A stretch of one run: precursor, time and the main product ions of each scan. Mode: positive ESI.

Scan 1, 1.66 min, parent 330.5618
162.056, 1000
246.007, 234
264.019, 203
282.029, 196
202.019, 182
220.030, 112
163.059, 90
238.041, 57
256.051, 56
144.045, 56
174.025, 53
200.003, 52
192.035, 47
206.012, 43
190.049, 43
208.060, 42
210.042, 39
134.061, 31
184.010, 30
224.024, 26
236.025, 24
254.036, 24
316.120, 23
265.023, 23
283.029, 21

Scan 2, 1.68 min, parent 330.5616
162.056, 1000
246.008, 255
264.018, 235
202.019, 202
282.029, 201
220.029, 119
163.057, 84
174.025, 81
144.046, 74
238.040, 70
206.014, 69
200.004, 56
184.007, 55
254.032, 50
190.050, 49
236.023, 48
134.062, 48
256.049, 47
192.033, 45
210.044, 42
224.026, 39
148.039, 32
116.050, 28
265.022, 27
218.014, 26
247.012, 25
316.121, 24
228.058, 22
164.062, 21
203.018, 21

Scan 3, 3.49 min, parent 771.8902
430.227, 1000
295.138, 304
216.098, 268
313.153, 217
207.066, 180
246.145, 169
333.177, 161
228.135, 151
431.231, 150
316.152, 144
672.302, 144
344.154, 118
229.122, 102
157.095, 96
329.147, 89
329.181, 88
543.309, 81
367.092, 74
637.249, 72
358.134, 71
181.063, 68
343.164, 66
70.066, 64
244.092, 63
101.074, 63
195.065, 63
303.096, 63
412.221, 61
632.248, 60
413.220, 60
314.158, 59
655.264, 59
644.304, 58
442.170, 57
758.408, 57
544.309, 56

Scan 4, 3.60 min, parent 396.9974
317.040, 1000
234.151, 520
318.045, 157
176.105, 120
235.151, 108
216.139, 107
192.139, 92
171.004, 70
105.073, 56
148.074, 54
116.069, 52
395.238, 52
150.094, 50
396.996, 45
174.132, 41
156.078, 39
178.147, 36
260.075, 36
115.964, 36
180.103, 35
109.066, 35
95.087, 34
91.057, 33
181.130, 33
309.166, 32

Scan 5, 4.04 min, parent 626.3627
623.032, 1000
466.235, 575
467.240, 407
624.033, 315
468.245, 215
591.317, 171
541.009, 114
592.318, 97
343.167, 78
344.175, 69
469.253, 64
185.166, 62
500.239, 56
86.097, 42
540.007, 42
622.031, 39
438.203, 36
559.020, 35
377.172, 34
477.995, 34
213.160, 33
542.011, 33
478.992, 32
393.973, 32
394.217, 31
501.252, 25
452.218, 21
301.154, 20
394.975, 20
345.179, 20

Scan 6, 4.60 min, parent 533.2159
142.939, 1000
533.214, 188
417.238, 178
413.266, 129
144.936, 82
531.328, 78
435.245, 72
447.239, 69
465.253, 60
415.319, 55
418.244, 50
531.198, 48
411.225, 41
399.227, 35
531.292, 34
414.264, 34
355.264, 32
160.950, 30
483.248, 29
397.308, 29
436.254, 25
110.073, 23
416.320, 23
149.134, 22
451.245, 22
412.220, 22
530.331, 21
417.169, 21

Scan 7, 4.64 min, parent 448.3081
448.304, 1000
303.048, 156
145.102, 84
81.071, 63
130.069, 60
445.272, 56
270.188, 54
428.252, 50
131.083, 49
166.093, 46
267.176, 44

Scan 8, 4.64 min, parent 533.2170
142.939, 1000
533.218, 213
435.250, 117
417.236, 104
413.268, 59
531.332, 47
399.228, 44
144.936, 40
84.082, 33
447.239, 29
418.239, 28
465.249, 28
414.272, 26
355.262, 26
107.086, 26
351.181, 24
125.098, 24
530.330, 23
157.100, 20

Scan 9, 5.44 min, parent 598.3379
162.056, 1000
208.061, 532
190.051, 437
163.059, 109
209.065, 89
146.062, 88
355.264, 56
191.055, 49
577.299, 21

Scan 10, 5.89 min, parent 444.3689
444.368, 1000
168.065, 654
442.370, 375
95.088, 369
119.086, 363
231.090, 355
213.165, 337
369.194, 328
229.079, 305
357.205, 305
159.118, 297
82.067, 282
333.171, 262
287.125, 250
85.031, 221
153.093, 221
251.098, 221

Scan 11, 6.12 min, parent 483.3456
483.345, 1000
423.186, 95
481.332, 31
184.072, 31
216.987, 27
167.979, 17
481.293, 17
424.187, 16
441.197, 16
175.147, 16
196.980, 15
181.050, 14
140.068, 14

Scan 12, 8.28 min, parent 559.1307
559.132, 1000
559.420, 112

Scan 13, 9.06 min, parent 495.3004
495.300, 1000
184.889, 209
158.964, 59
346.790, 53
80.949, 47

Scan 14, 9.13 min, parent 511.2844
142.939, 1000
256.264, 138
283.264, 103
184.891, 67
160.946, 38
509.252, 35
508.549, 34
509.319, 28
242.846, 27

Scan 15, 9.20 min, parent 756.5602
756.561, 1000
184.889, 12
346.790, 9
184.073, 8
200.957, 7
617.596, 7
502.326, 6
226.952, 5

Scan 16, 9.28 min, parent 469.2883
401.301, 1000
402.303, 202
184.887, 62
467.304, 49
284.811, 47
200.956, 42
209.087, 41

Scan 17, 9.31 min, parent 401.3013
401.302, 1000
399.212, 125
311.293, 116
184.887, 76
312.301, 53
399.310, 51
283.237, 45

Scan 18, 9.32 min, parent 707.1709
707.169, 1000
184.074, 142
401.303, 121
427.319, 93
184.890, 50
402.307, 47
357.062, 36
705.475, 33
282.823, 29
336.929, 28
652.468, 25
704.489, 24
355.061, 24

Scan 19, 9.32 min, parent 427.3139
427.316, 1000
184.889, 161
158.964, 91
425.286, 41

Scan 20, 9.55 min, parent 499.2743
499.275, 1000
184.890, 141
415.318, 100
90.979, 93
497.377, 93
226.950, 92
158.967, 87
252.874, 55
237.108, 51
135.006, 40

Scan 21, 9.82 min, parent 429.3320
429.331, 1000
158.964, 160
90.978, 106
184.889, 70
427.301, 59
226.952, 31
165.096, 28
427.339, 25
121.103, 18

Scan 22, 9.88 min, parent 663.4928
663.490, 1000
421.269, 137
576.461, 121
594.513, 110
311.295, 93
577.466, 79
226.954, 62
457.331, 55
422.270, 40
645.486, 37
458.336, 36
595.516, 36
334.233, 34
184.889, 29
661.480, 29
601.493, 24
558.441, 23
158.964, 22
320.867, 22
429.338, 22
459.332, 20
559.449, 20
435.286, 19
661.527, 18
128.033, 18
661.322, 18
252.877, 17
660.460, 17
646.484, 17
661.401, 16
602.494, 15
237.108, 15
661.575, 15
248.110, 14
310.825, 14
305.246, 14

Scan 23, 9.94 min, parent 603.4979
603.496, 1000
601.527, 344
321.243, 260
601.484, 179
200.953, 97
319.228, 91
322.247, 86
226.957, 56
206.901, 42
284.817, 38
216.924, 33
323.253, 30
557.499, 30
184.887, 27
352.806, 26
323.195, 25

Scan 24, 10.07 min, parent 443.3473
443.348, 1000
184.891, 121
128.955, 59
90.977, 55
123.042, 52
441.317, 47

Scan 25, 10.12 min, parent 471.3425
471.342, 1000
104.993, 542
411.321, 168
200.951, 76
469.382, 68
119.007, 55
412.328, 49
184.892, 45
216.924, 41
469.334, 40
158.966, 37
469.291, 33
64.982, 32

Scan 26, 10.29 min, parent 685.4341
685.436, 1000
226.951, 294
216.924, 251
158.966, 94
683.436, 70
617.454, 70
324.197, 57
618.458, 56
90.978, 54
218.918, 53
647.364, 39
267.134, 39
352.898, 35
80.949, 35
683.660, 34
683.551, 31
619.446, 30
206.896, 30

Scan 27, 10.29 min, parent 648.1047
648.106, 1000
216.922, 284
158.967, 96
226.954, 89
646.512, 77
645.494, 70
252.875, 65
320.860, 56
184.887, 54
174.950, 52
242.941, 48
184.986, 47

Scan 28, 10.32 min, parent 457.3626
457.362, 1000
184.888, 118
455.196, 112
123.041, 76
80.948, 73
455.334, 44
185.889, 42

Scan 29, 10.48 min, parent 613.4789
613.479, 1000
317.210, 583
216.923, 171
319.224, 144
611.463, 121
283.266, 104
318.214, 100
610.575, 60
158.966, 58
226.955, 56
611.560, 49
320.225, 42
90.978, 36
331.225, 36
311.295, 34
370.230, 34
181.083, 30
184.889, 29
611.384, 28
179.103, 27
321.241, 26
205.044, 25
610.331, 25
610.528, 23
548.502, 22

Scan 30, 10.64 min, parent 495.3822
158.965, 1000
226.952, 859
90.977, 796
495.381, 694
237.110, 212
493.234, 148
493.311, 129
193.084, 103
298.341, 102
123.041, 98
195.101, 92
197.083, 91
242.849, 88
209.080, 86
367.173, 83

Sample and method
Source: Mus musculus
Mass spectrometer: maXis
Study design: Fecal metabolomics of mice in a study of how CRTAM modulation affects the balance between gut microbiota and the mucosal immune system, at baseline and during enteric Salmonella infection. Fecal samples were collected from individual mice at several days around infection, alongside extraction blanks.
Sex: male
Time: day 10
Method: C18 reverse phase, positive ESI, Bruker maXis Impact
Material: feces
Extract: 50% methanol
Treatment: Salmonella infection
Health: healthy
Data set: SEED - Mouse Fecal Samples
Keywords: mouse, fecal, CMI, SEED
